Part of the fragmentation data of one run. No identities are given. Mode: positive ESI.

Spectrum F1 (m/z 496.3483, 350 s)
<pre>
(478.3274 100.0)
(184.0722 98.4)
(261.1067 64.3)
(104.1060 45.0)
(124.9972 42.6)
(185.0775 30.2)
(309.2151 22.5)
(98.9875 20.2)
(116.9996 20.2)
(313.2803 20.2)
(166.0666 19.4)
(181.1158 19.4)
(185.1033 19.4)
(258.1071 19.4)
(283.2206 19.4)
(302.0177 19.4)
(175.1238 18.6)
(199.1264 18.6)
(283.1805 18.6)
(362.7626 18.6)
(441.3124 17.8)
(444.3189 17.8)
(105.1041 17.1)
(106.0500 17.1)
(117.0694 17.1)
(125.0572 17.1)
(143.0859 17.1)
(181.0355 17.1)
</pre>

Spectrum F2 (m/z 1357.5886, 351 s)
<pre>
(1299.5422 100.0)
(1298.5491 98.7)
(1297.5486 91.4)
(1177.4955 87.8)
(1237.5186 79.2)
(1238.5291 63.4)
(1177.5361 62.2)
(1178.5056 61.0)
(1058.4369 58.5)
(1117.4803 54.9)
(1354.5967 50.0)
(997.4536 48.8)
(390.2299 46.3)
(495.2912 43.9)
(816.3915 42.7)
(1239.5144 37.8)
(494.2152 35.4)
(253.1541 34.1)
(698.4167 34.1)
(1001.4595 34.1)
(1057.1655 34.1)
(937.4245 32.9)
(938.4282 32.9)
(1179.5142 32.9)
(1240.5374 32.9)
(1352.6476 32.9)
(171.1247 31.7)
(257.1592 31.7)
</pre>

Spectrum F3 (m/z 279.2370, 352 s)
<pre>
(109.1006 100.0)
(95.0862 73.5)
(137.1308 62.0)
(277.2149 60.2)
(209.1526 59.4)
(195.1376 52.5)
(123.1176 44.0)
(159.1170 38.9)
(149.1333 37.6)
(243.2156 34.2)
(223.1692 30.8)
(107.0853 26.9)
(177.1247 24.8)
(205.1602 24.4)
(135.1157 23.5)
(145.1009 23.5)
(147.1156 21.8)
(163.1144 21.8)
(163.1486 21.4)
(187.1496 19.7)
(131.0872 17.5)
(161.1304 17.1)
(121.1013 16.7)
(151.1467 16.7)
(261.2216 16.7)
(105.0686 16.2)
(149.0987 16.2)
(162.1404 15.8)
</pre>

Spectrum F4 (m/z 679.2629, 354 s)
<pre>
(337.1045 100.0)
(365.1348 77.7)
(338.1089 30.3)
(366.1382 17.0)
(677.3391 12.8)
(317.1768 6.3)
(335.1903 6.2)
(337.2050 4.6)
(339.1107 3.7)
(341.2057 3.5)
(189.1177 3.1)
(591.2866 3.0)
(163.0713 2.7)
(410.1955 2.7)
(669.8396 2.7)
(420.2029 2.6)
(540.2022 2.6)
(104.0588 2.5)
(250.2297 2.5)
(299.1218 2.5)
(318.1736 2.5)
(184.9193 2.4)
(193.1090 2.3)
(337.4083 2.3)
(349.0672 2.3)
(363.2098 2.3)
(382.2253 2.3)
(147.0807 2.3)
</pre>

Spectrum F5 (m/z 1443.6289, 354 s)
<pre>
(1383.5863 100.0)
(1323.5554 83.9)
(1384.5938 83.9)
(1205.5480 62.9)
(521.2977 56.4)
(1204.5032 56.4)
(693.5538 43.5)
(910.8918 43.5)
(963.4183 43.5)
(1385.5845 43.5)
(175.1106 41.9)
(227.1085 41.9)
(1263.5436 41.9)
(232.8618 40.3)
(1143.4965 40.3)
(1300.4886 40.3)
(496.1398 38.7)
(1144.4874 38.7)
(1324.5706 38.7)
(1325.5699 38.7)
(824.2220 37.1)
(1145.4695 37.1)
(1264.5243 37.1)
(334.1800 35.5)
(411.2311 35.5)
(431.2389 35.5)
(465.2822 35.5)
(487.0975 35.5)
</pre>

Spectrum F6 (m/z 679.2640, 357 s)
<pre>
(365.1347 100.0)
(337.1042 98.5)
(366.1387 22.9)
(338.1057 18.0)
(367.1374 9.1)
(339.1145 4.1)
(471.2259 3.2)
(411.2128 3.1)
(677.3990 2.8)
(676.4341 2.6)
(441.7198 2.5)
(337.2425 2.5)
(351.6824 2.5)
(480.7394 2.4)
(676.2828 2.3)
(239.1452 2.2)
(381.1948 2.2)
(647.3674 2.2)
(105.0307 2.1)
(130.0967 2.1)
(189.0951 2.1)
(249.1552 2.1)
(274.1358 2.1)
(300.1648 2.1)
(308.1510 2.1)
(420.7078 2.1)
(529.2363 2.1)
(188.1101 2.0)
</pre>

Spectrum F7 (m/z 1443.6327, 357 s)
<pre>
(1383.5811 100.0)
(1263.5399 65.3)
(1323.5587 64.3)
(1324.5508 54.1)
(1384.5833 53.1)
(1439.6340 52.1)
(1440.6565 49.0)
(1325.5475 42.9)
(365.1182 41.8)
(219.1145 33.7)
(642.3426 33.7)
(231.1416 31.6)
(1362.5867 31.6)
(1264.5289 30.6)
(1385.5914 30.6)
(195.1175 29.6)
(351.1918 28.6)
(1438.6467 28.6)
(198.1371 27.6)
(261.1090 27.6)
(1387.5996 27.6)
(1143.4854 26.5)
(1144.4869 26.5)
(1441.6243 26.5)
(581.3062 25.5)
(133.0985 24.5)
(299.1769 24.5)
(641.3520 24.5)
</pre>

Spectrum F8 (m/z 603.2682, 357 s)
<pre>
(365.1353 100.0)
(261.1089 42.4)
(366.1358 26.1)
(367.1400 18.1)
(293.2045 12.7)
(133.0801 9.8)
(207.7820 9.8)
(295.2317 9.8)
(265.1473 9.4)
(303.1696 8.7)
(331.1916 8.7)
(521.3757 8.7)
(301.1888 8.3)
(337.1043 8.3)
(434.2959 8.3)
(262.1062 8.0)
(541.1964 8.0)
(601.4597 8.0)
(163.0713 7.6)
(324.1765 7.6)
(346.2274 7.6)
(503.3052 7.6)
(161.0917 7.2)
(214.1238 7.2)
(357.2506 7.2)
(599.9294 7.2)
(181.9677 6.9)
(349.1342 6.9)
</pre>

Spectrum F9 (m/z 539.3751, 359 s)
<pre>
(530.8502 100.0)
(531.8466 51.6)
(531.3517 43.6)
(121.0667 34.1)
(533.3145 32.5)
(363.1677 28.6)
(407.2024 27.8)
(518.9963 26.2)
(234.1927 23.8)
(143.1057 23.0)
(174.1278 21.4)
(208.1288 21.4)
(509.9987 21.4)
(157.0989 20.6)
(133.1053 19.8)
(163.1093 19.8)
(173.1374 19.8)
(221.1341 19.8)
(477.7600 19.8)
(518.3417 19.8)
(532.8880 19.8)
(207.1317 19.0)
(475.2993 19.0)
(122.0709 18.2)
(233.1926 18.2)
(322.2459 18.2)
(345.7501 18.2)
(500.9879 18.2)
</pre>

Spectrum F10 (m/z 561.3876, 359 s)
<pre>
(561.3799 100.0)
(552.8631 27.4)
(553.3680 17.5)
(437.2343 14.0)
(277.2127 12.6)
(558.4481 11.9)
(345.1947 11.6)
(97.1179 10.5)
(163.1220 9.8)
(504.6709 9.5)
(263.1617 9.1)
(546.3707 9.1)
(195.1045 8.8)
(323.2533 8.8)
(395.6674 8.8)
(421.2203 8.8)
(552.3455 8.8)
(124.0806 8.4)
(397.1837 8.4)
(553.8793 8.4)
(556.3367 8.4)
(559.3122 8.4)
(321.2615 8.1)
(528.3306 8.1)
(555.3328 8.1)
(555.8420 8.1)
(147.0813 7.7)
(265.1471 7.7)
</pre>

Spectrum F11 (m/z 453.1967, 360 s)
<pre>
(295.0775 100.0)
(163.0779 46.3)
(389.2335 46.3)
(325.1902 31.6)
(155.0966 28.4)
(188.1045 27.4)
(175.1579 26.3)
(121.0604 25.3)
(173.0825 25.3)
(299.2593 25.3)
(165.0918 24.2)
(277.2115 24.2)
(279.2291 24.2)
(304.1984 24.2)
(408.2124 24.2)
(137.1222 23.2)
(174.9816 23.2)
(200.1517 23.2)
(204.1037 23.2)
(222.9682 23.2)
(287.6885 23.2)
(307.1394 23.2)
(359.1697 23.2)
(417.2204 23.2)
(437.2635 23.2)
(91.0529 22.1)
(124.0762 22.1)
(141.0571 22.1)
</pre>

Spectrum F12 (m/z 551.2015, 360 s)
<pre>
(149.0597 100.0)
(193.0857 52.2)
(105.0326 30.3)
(341.1008 12.8)
(150.0630 12.4)
(385.1329 7.1)
(106.0359 5.8)
(163.0801 5.2)
(337.1015 3.4)
(549.2858 3.4)
(194.0907 2.8)
(148.9409 2.6)
(151.0610 2.6)
(142.9408 2.5)
(164.0809 2.5)
(252.1078 2.5)
(453.2233 2.4)
(526.9869 2.4)
(125.0994 2.3)
(177.1107 2.3)
(315.0690 2.3)
(410.1511 2.3)
(211.9818 2.2)
(365.1636 2.2)
(313.1660 2.1)
(530.2843 2.1)
(230.1510 2.0)
(239.0959 2.0)
</pre>

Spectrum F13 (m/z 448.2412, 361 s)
<pre>
(163.0748 100.0)
(149.0604 55.7)
(105.0332 33.1)
(277.2225 14.8)
(147.0807 12.5)
(164.0799 12.5)
(309.1970 10.9)
(133.0889 10.5)
(190.1198 10.5)
(387.2213 10.5)
(118.9410 10.1)
(157.1264 10.1)
(203.1560 10.1)
(204.9910 10.1)
(268.1603 10.1)
(279.1527 9.7)
(105.0673 9.3)
(194.0946 9.3)
(279.2224 9.3)
(163.1474 8.9)
(177.1079 8.9)
(413.2846 8.9)
(448.2355 8.9)
(193.0896 8.6)
(195.1369 8.6)
(213.1269 8.6)
(295.0673 8.6)
(295.1459 8.6)
</pre>

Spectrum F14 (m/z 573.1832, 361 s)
<pre>
(365.1320 100.0)
(337.1061 23.0)
(261.1068 21.6)
(149.0254 16.4)
(338.1106 16.0)
(571.3098 13.4)
(484.3499 13.0)
(571.3505 13.0)
(133.0939 11.9)
(152.0658 10.4)
(199.1235 10.4)
(363.1830 10.4)
(489.4658 9.7)
(127.1135 9.3)
(259.1015 9.3)
(559.3848 9.3)
(571.4039 9.3)
(139.0780 8.9)
(165.1294 8.9)
(257.1560 8.9)
(366.1397 8.9)
(111.0423 8.6)
(149.0588 8.6)
(240.2366 8.6)
(536.2949 8.6)
(118.1336 8.2)
(133.0136 8.2)
(135.1133 8.2)
</pre>

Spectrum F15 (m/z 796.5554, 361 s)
<pre>
(779.5192 100.0)
(118.0774 41.9)
(596.2530 39.8)
(159.1151 37.6)
(121.0657 29.0)
(261.1572 29.0)
(451.3011 29.0)
(743.3092 27.9)
(191.0064 26.9)
(359.2037 26.9)
(389.0468 26.9)
(730.4092 26.9)
(107.0516 25.8)
(161.1346 25.8)
(325.1760 25.8)
(529.2773 25.8)
(149.0211 24.7)
(171.0793 24.7)
(177.1174 24.7)
(255.1447 24.7)
(499.1429 24.7)
(117.0681 23.7)
(147.0804 23.7)
(163.0789 23.7)
(163.1145 23.7)
(278.2134 23.7)
(340.0762 23.7)
(375.1020 23.7)
</pre>

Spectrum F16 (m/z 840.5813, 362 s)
<pre>
(233.1867 100.0)
(824.5550 76.0)
(365.2663 44.0)
(135.0786 38.7)
(481.1693 38.7)
(823.5346 38.7)
(525.2731 34.7)
(108.0889 33.3)
(121.0626 33.3)
(171.1183 33.3)
(218.1784 33.3)
(226.0968 33.3)
(177.1107 32.0)
(216.0981 32.0)
(234.1897 32.0)
(623.3705 32.0)
(217.1693 30.7)
(339.9405 30.7)
(487.2981 30.7)
(634.3704 30.7)
(259.2007 29.3)
(284.0577 29.3)
(333.2102 29.3)
(441.2142 29.3)
(459.6976 29.3)
(488.9557 29.3)
(708.4472 29.3)
(174.0885 28.0)
</pre>

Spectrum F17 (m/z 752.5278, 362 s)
<pre>
(735.4872 100.0)
(119.0858 39.4)
(169.0989 35.0)
(233.1885 28.5)
(736.4874 27.7)
(484.7499 27.0)
(121.0647 26.3)
(118.0752 23.4)
(369.1987 22.6)
(234.1897 19.7)
(269.1936 19.7)
(181.0649 19.0)
(597.8466 19.0)
(173.0956 18.3)
(231.2141 18.3)
(233.0804 18.3)
(354.2016 18.3)
(177.1352 17.5)
(332.0751 17.5)
(135.0832 16.8)
(215.1025 16.8)
(228.1284 16.8)
(277.2179 16.8)
(335.6647 16.8)
(365.1352 16.8)
(454.7455 16.8)
(476.6699 16.8)
(491.1301 16.8)
</pre>

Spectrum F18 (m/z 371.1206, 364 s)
<pre>
(163.0750 100.0)
(105.0333 84.1)
(371.1154 82.3)
(164.0792 14.8)
(369.1143 10.5)
(106.0367 10.1)
(310.0911 9.1)
(195.0098 5.4)
(295.0490 5.4)
(235.0072 5.3)
(293.0330 5.1)
(212.9844 5.0)
(253.0147 5.0)
(357.0375 4.8)
(316.0103 4.7)
(240.9936 4.5)
(153.9917 4.2)
(168.9841 4.2)
(149.0647 4.1)
(368.1532 4.1)
(275.1935 3.9)
(150.9848 3.8)
(192.0218 3.8)
(209.0309 3.7)
(275.8767 3.7)
(308.0950 3.7)
(317.0081 3.7)
(368.7975 3.7)
</pre>

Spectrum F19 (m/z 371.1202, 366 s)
<pre>
(105.0338 100.0)
(163.0747 57.9)
(309.0920 10.9)
(235.0108 10.2)
(310.1015 10.2)
(253.0195 7.4)
(317.0131 7.4)
(164.0799 7.2)
(297.0397 7.2)
(369.1478 7.2)
(152.9841 6.4)
(210.0350 6.4)
(279.0197 6.2)
(88.9984 5.9)
(245.2348 5.9)
(308.1099 5.9)
(341.6656 5.9)
(359.0302 5.9)
(369.3419 5.9)
(311.1009 5.7)
(368.1455 5.7)
(165.1676 5.4)
(190.9981 5.4)
(202.0126 5.4)
(293.0307 5.4)
(295.0419 5.4)
(299.0460 5.4)
(313.0584 5.4)
</pre>

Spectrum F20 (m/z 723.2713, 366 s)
<pre>
(381.1096 100.0)
(382.1115 26.4)
(383.1066 17.7)
(379.1512 5.9)
(365.1408 5.2)
(384.1114 4.8)
(105.0306 3.6)
(380.1555 3.2)
(183.1174 3.1)
(145.0667 2.9)
(362.1263 2.9)
(372.1347 2.7)
(402.1167 2.7)
(576.3544 2.7)
(123.0528 2.5)
(299.1870 2.5)
(347.1527 2.5)
(367.7328 2.5)
(543.6875 2.5)
(106.0376 2.4)
(141.0688 2.4)
(427.1139 2.4)
(433.7280 2.4)
(703.3646 2.3)
(234.0375 2.2)
(256.0124 2.2)
(373.7129 2.2)
(450.6952 2.2)
</pre>

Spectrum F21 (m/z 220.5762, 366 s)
<pre>
(209.0649 100.0)
(105.0326 65.0)
(163.0758 52.1)
(215.0250 39.6)
(218.0703 34.2)
(160.9912 19.8)
(106.0343 15.2)
(117.0038 14.8)
(191.0542 13.3)
(200.0569 12.2)
(178.9995 11.8)
(211.0605 11.8)
(145.0667 10.3)
(200.1488 10.3)
(219.0344 9.9)
(150.0373 9.1)
(164.9668 9.1)
(192.0548 9.1)
(210.8802 9.1)
(153.9941 8.7)
(164.0808 8.7)
(173.0484 8.7)
(180.0068 8.7)
(197.0109 8.7)
(214.9974 8.7)
(132.9745 8.4)
(143.0168 8.4)
(168.9843 8.4)
</pre>

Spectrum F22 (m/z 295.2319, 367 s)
<pre>
(277.2150 100.0)
(151.1119 32.8)
(278.2174 27.1)
(231.2108 22.8)
(249.2243 19.4)
(259.2112 18.1)
(161.1307 15.4)
(199.1543 13.4)
(250.2246 12.4)
(153.0940 12.2)
(171.1102 11.7)
(121.0997 11.4)
(109.0985 10.7)
(232.2159 10.7)
(135.1186 10.2)
(91.0567 9.2)
(133.1005 8.9)
(165.1271 8.9)
(177.1278 8.9)
(293.0316 8.9)
(241.1949 8.4)
(215.0237 7.9)
(119.0897 6.7)
(135.0816 6.5)
(136.1112 6.5)
(162.1373 6.5)
(165.0961 6.5)
(110.0658 6.2)
</pre>

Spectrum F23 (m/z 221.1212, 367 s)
<pre>
(105.0335 100.0)
(163.0769 40.4)
(106.0356 17.7)
(197.0136 13.9)
(160.9889 10.6)
(178.9988 10.6)
(215.0163 9.7)
(198.0121 9.1)
(164.0834 8.9)
(163.0077 7.7)
(178.0089 7.7)
(178.9439 7.7)
(116.9997 5.9)
(150.9825 4.4)
</pre>

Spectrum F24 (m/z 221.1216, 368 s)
<pre>
(105.0335 100.0)
(163.0749 39.3)
(178.9978 37.3)
(197.0115 21.5)
(117.0004 13.1)
(106.0358 11.4)
(215.0261 10.7)
(150.9825 9.4)
(209.0624 8.4)
(219.0309 8.4)
(191.0586 8.1)
(160.9906 7.4)
(189.0001 7.0)
(200.9993 6.7)
(219.0633 6.4)
(164.0755 6.0)
</pre>

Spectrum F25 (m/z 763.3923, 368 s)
<pre>
(421.2334 100.0)
(422.2333 32.9)
(365.1338 16.2)
(761.2238 12.5)
(435.0890 11.6)
(436.0927 10.4)
(222.0636 10.2)
(438.0983 9.5)
(146.9805 9.3)
(366.1427 9.3)
(437.0861 9.0)
(221.0562 8.3)
(423.2310 8.3)
(760.2326 7.9)
(417.0725 7.4)
(407.2568 7.2)
(197.0117 6.9)
(321.1422 6.7)
(427.0970 6.7)
(369.1565 6.5)
(743.4066 6.2)
(163.0775 6.0)
(149.1303 5.8)
(215.0191 5.8)
(217.1223 5.8)
(302.0382 5.8)
(387.1586 5.8)
(420.8420 5.8)
</pre>

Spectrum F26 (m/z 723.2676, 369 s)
<pre>
(381.1085 100.0)
(382.1119 37.2)
(383.1103 13.3)
(549.3267 2.8)
(126.1021 2.4)
(364.6888 2.4)
(484.7349 2.2)
(188.9810 2.1)
(365.1421 2.1)
(485.2209 2.1)
(691.7692 2.1)
(105.0693 2.0)
(283.0799 2.0)
(289.0932 2.0)
(362.1206 2.0)
(384.1091 2.0)
(685.4348 2.0)
(116.1043 1.9)
(163.0738 1.9)
(175.1447 1.9)
(177.0816 1.9)
(197.0107 1.9)
(402.3162 1.9)
(452.6815 1.9)
(532.3925 1.9)
(694.2870 1.9)
(703.2487 1.9)
(721.3820 1.9)
</pre>

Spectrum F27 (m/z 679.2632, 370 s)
<pre>
(365.1357 100.0)
(337.1036 46.5)
(366.1389 24.3)
(338.1095 22.4)
(367.1447 4.0)
(333.1919 2.7)
(339.1040 2.5)
(677.3926 2.3)
(337.2089 2.1)
(319.1933 1.9)
(493.2915 1.9)
(381.1040 1.8)
(343.1558 1.8)
(291.2813 1.7)
(150.1372 1.6)
(365.3574 1.6)
(531.2735 1.6)
(247.1410 1.5)
(677.3221 1.5)
(415.2488 1.5)
(488.7268 1.5)
(175.1276 1.4)
(405.3049 1.4)
(579.8397 1.4)
(307.6832 1.4)
(309.1988 1.4)
(364.7229 1.4)
(369.1565 1.4)
</pre>

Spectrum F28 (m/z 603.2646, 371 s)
<pre>
(365.1355 100.0)
(366.1409 21.0)
(261.1107 15.8)
(301.2128 9.8)
(277.2159 8.4)
(392.2142 8.1)
(288.1743 7.5)
(333.1765 7.5)
(165.1268 7.2)
(285.1848 7.2)
(317.2205 7.2)
(330.2585 7.2)
(421.2346 7.2)
(380.2141 6.9)
(143.0858 6.6)
(368.1448 6.6)
(596.3450 6.6)
(215.0383 6.3)
(419.2495 6.3)
(233.9097 6.1)
(262.1157 6.1)
(305.2188 6.1)
(600.4431 6.1)
(183.0959 5.8)
(233.1653 5.8)
(275.1934 5.8)
(307.2265 5.8)
(380.2684 5.8)
</pre>

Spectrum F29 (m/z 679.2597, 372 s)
<pre>
(365.1358 100.0)
(337.1044 44.7)
(366.1390 27.9)
(338.1059 13.2)
(367.1407 8.3)
(324.7781 6.6)
(243.1617 5.3)
(117.0942 3.5)
(423.2368 3.5)
(337.2987 3.2)
(380.1522 3.2)
(658.4584 3.2)
(127.0821 3.1)
(229.1687 3.1)
(262.1703 3.1)
(400.0700 3.1)
(501.7805 3.1)
(539.0058 3.1)
(237.1598 3.0)
(239.1451 3.0)
(340.1861 3.0)
(448.5451 3.0)
(461.2805 3.0)
(163.0751 2.9)
(348.1057 2.9)
(485.3086 2.9)
(531.2736 2.9)
(535.9035 2.9)
</pre>

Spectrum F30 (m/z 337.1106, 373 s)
<pre>
(335.1230 100.0)
(319.1881 23.7)
(335.2044 19.8)
(189.1669 18.6)
(296.1819 17.5)
(173.1113 16.9)
(235.1340 16.4)
(307.6729 15.3)
(109.1022 14.7)
(167.8026 14.7)
(252.1332 14.7)
(115.0526 14.1)
(313.2168 13.6)
(296.0416 13.0)
(333.1812 13.0)
(83.0209 12.4)
(97.1023 12.4)
(151.0933 12.4)
(183.1202 12.4)
(335.1729 12.4)
(105.0343 11.9)
(105.0694 11.9)
(229.1206 11.9)
(293.2395 11.9)
(179.1409 11.3)
(210.1071 11.3)
(256.1303 11.3)
(149.0587 10.7)
</pre>

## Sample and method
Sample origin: Homo sapiens
Acquired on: maXis
Material: skin swab
Study: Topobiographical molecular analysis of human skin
